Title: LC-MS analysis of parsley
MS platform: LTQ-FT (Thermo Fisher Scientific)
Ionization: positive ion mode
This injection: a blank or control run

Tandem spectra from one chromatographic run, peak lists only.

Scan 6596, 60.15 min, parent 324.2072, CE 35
>25%:
268.2120

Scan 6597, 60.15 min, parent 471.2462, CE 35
>25%:
218.0038,430.1567,447.9234,453.3594
5-25%:
176.9561,234.2675,244.1436,248.0585,284.3397,289.8580,297.3408,328.2506,331.9535,355.2090,384.0787,396.9657,416.2053,425.3336,429.0186,430.9002,434.9442,443.1628,454.3734,462.8548,467.2004
<5%:
246.8881,283.2238,345.7666,446.9675,450.8585

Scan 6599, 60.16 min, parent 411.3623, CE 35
>25%:
393.2379
5-25%:
145.1324,157.1482,163.1571,174.9499,205.0202,215.2628,227.1652,239.1644,243.1487,325.4020,327.3437,351.4145,353.3982,365.2314,367.8771,370.4567,376.2950,383.3649,390.9337,394.2618,402.1362,404.8262
<5%:
169.1680,177.1637,187.0023,193.2406,201.1117,207.0140,231.0937,267.1051,295.2031,299.3652,309.2950,310.3439,323.2277

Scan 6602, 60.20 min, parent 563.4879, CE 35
>25%:
313.3570,371.0394,519.1194,545.2165
5-25%:
207.1218,227.1697,233.0668,255.0659,290.7863,311.6827,325.3776,331.2779,368.4301,369.8846,429.0111,447.2994,507.3815,527.0610,531.0928,535.2448

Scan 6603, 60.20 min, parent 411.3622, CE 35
>25%:
393.1892
5-25%:
132.9742,134.9995,157.1888,161.0702,163.0430,173.0651,175.1118,253.2283,281.3359,313.3236,327.3000,355.4011,365.2156,369.8822,381.2392,383.2488,393.7914,394.3943
<5%:
146.9406,199.0507,223.0620,227.2526,239.1894,241.1451,247.3067,251.1123,265.1019,269.2834,308.8070,351.2062,353.1831,375.1479,387.9572

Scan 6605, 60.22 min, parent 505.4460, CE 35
>25%:
313.2684,487.2759,488.3461
5-25%:
196.1048,197.1992,254.9094,282.1899,291.1075,307.3255,348.7859,351.6758,359.2007,368.9229,378.3533,390.3426,396.3285,400.1313,401.4174,411.2466,417.2154,429.5250,443.1475,445.4857,456.7075,459.4666,476.4629,482.2852

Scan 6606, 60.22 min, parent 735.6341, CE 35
>25%:
618.3189,688.9537,717.2741,718.1058

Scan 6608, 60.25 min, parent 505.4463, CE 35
>25%:
254.9240,293.2115,313.1415,403.4544,449.7865,463.4933,469.4136,482.4381,487.0972,488.4906,496.6889
5-25%:
433.2154,461.8250

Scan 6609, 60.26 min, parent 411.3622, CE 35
>25%:
393.4011
5-25%:
147.0389,148.9160,157.0849,163.1974,197.1605,233.1581,256.9362,273.3050,281.3132,309.2402,323.3221,353.2836,369.6646
<5%:
135.1434,175.1912,215.1844,219.1879,269.3207,271.3384,290.6834,311.0943,327.1204,341.0285,354.1644,375.0235,390.9637

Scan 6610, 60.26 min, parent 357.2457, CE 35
>25%:
339.3013
5-25%:
316.0824,321.3772
<5%:
245.2375,299.1753,314.3677,337.7381,342.2149

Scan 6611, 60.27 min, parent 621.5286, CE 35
>25%:
207.0571,232.9072,255.0037,295.1569,312.8420,342.3516,368.7775,370.3994,459.0341,523.6763,611.7857

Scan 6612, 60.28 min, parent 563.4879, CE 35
>25%:
232.9096,254.7186,259.2690,283.3127,313.2939,333.3043,420.3199,429.0264,470.4265,501.7824,505.4375,511.7906,517.2805,518.4387,521.1431,522.4016,527.4660,544.9533,545.5605,546.6851,551.3149

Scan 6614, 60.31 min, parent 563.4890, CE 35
>25%:
255.2804,313.1342,457.1304,467.2473,545.5098,553.9658
5-25%:
242.9260,269.2214,327.3981,371.2740,450.0696,485.3436,503.8159,518.5304,535.7018,538.6536,544.7368

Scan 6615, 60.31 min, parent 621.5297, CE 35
>25%:
295.2541,313.3098,480.2001,517.2022,574.7276,585.9205,593.6512,597.9714,603.6046
5-25%:
306.6945

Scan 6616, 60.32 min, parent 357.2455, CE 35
>25%:
339.4036
5-25%:
315.8932
<5%:
321.2659

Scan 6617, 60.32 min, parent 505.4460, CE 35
>25%:
255.2006,313.2575,442.3899,487.2693
5-25%:
193.1878,197.0891,208.1515,228.2186,267.1519,281.2739,306.9673,445.4303,459.2953,461.2918,463.2701,473.7444,485.5615,488.1699

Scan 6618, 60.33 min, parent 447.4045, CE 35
>25%:
310.3676,313.2914,389.2603,429.3655
5-25%:
174.9975,254.9770,326.0158,331.0367,365.9364,372.8494,374.1146,384.4637,387.4683,391.7852,399.9463,409.2438,411.4702

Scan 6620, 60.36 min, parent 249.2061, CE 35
>25%:
114.9504,173.0168
5-25%:
116.9824,174.9456,193.2061,205.2592,207.9921,221.1506,231.0778
<5%:
225.7993

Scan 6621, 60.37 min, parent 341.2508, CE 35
>25%:
323.2655
5-25%:
312.3864
<5%:
135.1067,247.2332,299.9454,313.2430

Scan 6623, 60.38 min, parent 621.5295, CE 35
>25%:
233.1185,313.0682,324.1866,349.2505,371.1448,428.4079,575.2964,578.7791,600.2281,603.5792
5-25%:
285.3018,487.1805,520.9866,585.6405,592.9809

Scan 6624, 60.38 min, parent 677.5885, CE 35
>25%:
303.3225,311.3356,369.0535,385.6669,391.6595,503.4580,617.2131,618.2355,631.6647,632.9490,638.2452,649.2335,656.1813,659.5977

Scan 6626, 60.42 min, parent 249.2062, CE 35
>25%:
114.9634,172.9872
5-25%:
116.9722,174.8532,204.9694,231.2538
<5%:
189.0891,193.0553,203.0232,208.0392

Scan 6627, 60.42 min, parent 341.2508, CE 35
>25%:
323.2492
5-25%:
247.2489,295.0885

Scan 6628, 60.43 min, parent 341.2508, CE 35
>25%:
325.3125
5-25%:
302.0598,307.2113
<5%:
282.9048,319.8955

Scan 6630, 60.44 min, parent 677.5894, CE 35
>25%:
253.1873,311.1398,369.0302,598.5944,606.1138,619.6357,632.1818,633.7308,642.0564,646.7942,655.2162,659.4131
5-25%:
295.7927,657.6933

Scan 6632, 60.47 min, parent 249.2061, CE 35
>25%:
114.8581,172.9120
5-25%:
116.9175,193.0698,203.1244,231.1132
<5%:
100.9902,208.1525

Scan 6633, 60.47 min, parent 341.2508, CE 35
>25%:
323.2971
5-25%:
312.3894
<5%:
109.0931,247.2659

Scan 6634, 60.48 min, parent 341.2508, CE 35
>25%:
325.3665
<5%:
307.1981

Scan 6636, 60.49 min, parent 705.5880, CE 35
>25%:
222.2645,567.3597,617.9457,630.0827,631.4354,681.8126,687.1532,687.8392

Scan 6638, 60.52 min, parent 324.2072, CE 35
>25%:
268.1179
<5%:
212.1225

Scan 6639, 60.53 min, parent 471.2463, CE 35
>25%:
218.0214,430.0330
5-25%:
409.4460,425.0082,447.7490,453.2281
<5%:
176.8578,215.9599,327.1716,342.2997,361.8165,371.6642,424.3557,435.0715,449.2602,462.7194

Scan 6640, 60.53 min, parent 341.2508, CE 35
>25%:
325.3938
<5%:
307.2117,315.3839

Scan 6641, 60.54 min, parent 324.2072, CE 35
>25%:
268.1261,269.2328
5-25%:
307.2216
<5%:
212.0836

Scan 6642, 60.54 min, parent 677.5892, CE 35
>25%:
309.2683,369.2732,483.3376,542.1798,621.0705,622.8948,630.8917,634.3428,642.1660,646.3822,649.7179,659.0308

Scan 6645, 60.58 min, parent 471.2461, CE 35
>25%:
218.0391,430.0353
5-25%:
177.0265,270.9376,440.3087,447.7470,453.4382
<5%:
279.2185,354.8348,373.3799,375.4483,409.3480,411.3879,416.9059,427.2599

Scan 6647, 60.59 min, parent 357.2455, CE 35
>25%:
339.2993
5-25%:
239.1750,314.9348,315.9687,321.1776
<5%:
274.0093

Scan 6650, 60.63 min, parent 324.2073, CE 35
>25%:
268.1557
<5%:
212.1411

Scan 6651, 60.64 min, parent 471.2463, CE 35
>25%:
218.0302,429.6719,430.3659,447.6678,453.3364
5-25%:
232.7703,303.2198,323.1027,325.2870,372.3838,434.9422,446.3525,451.3229
<5%:
195.0213,219.9737,267.0076,340.2416,442.3625,448.3340

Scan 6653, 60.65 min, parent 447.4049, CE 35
>25%:
313.1885,401.1798,404.3924,429.3857
5-25%:
195.1682,211.0223,215.9231,233.1346,255.2507,296.3353,310.2381,372.0318,388.2323,389.3063,401.7964,405.1735,408.6935,430.3862,431.9785

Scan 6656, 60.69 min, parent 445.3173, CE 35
>25%:
227.1174,427.3280
5-25%:
167.1524,303.1623,331.7861,399.2447,403.6675,404.4316,429.0913
<5%:
160.8402,290.1470,401.4449,421.6687,428.2991,436.4121
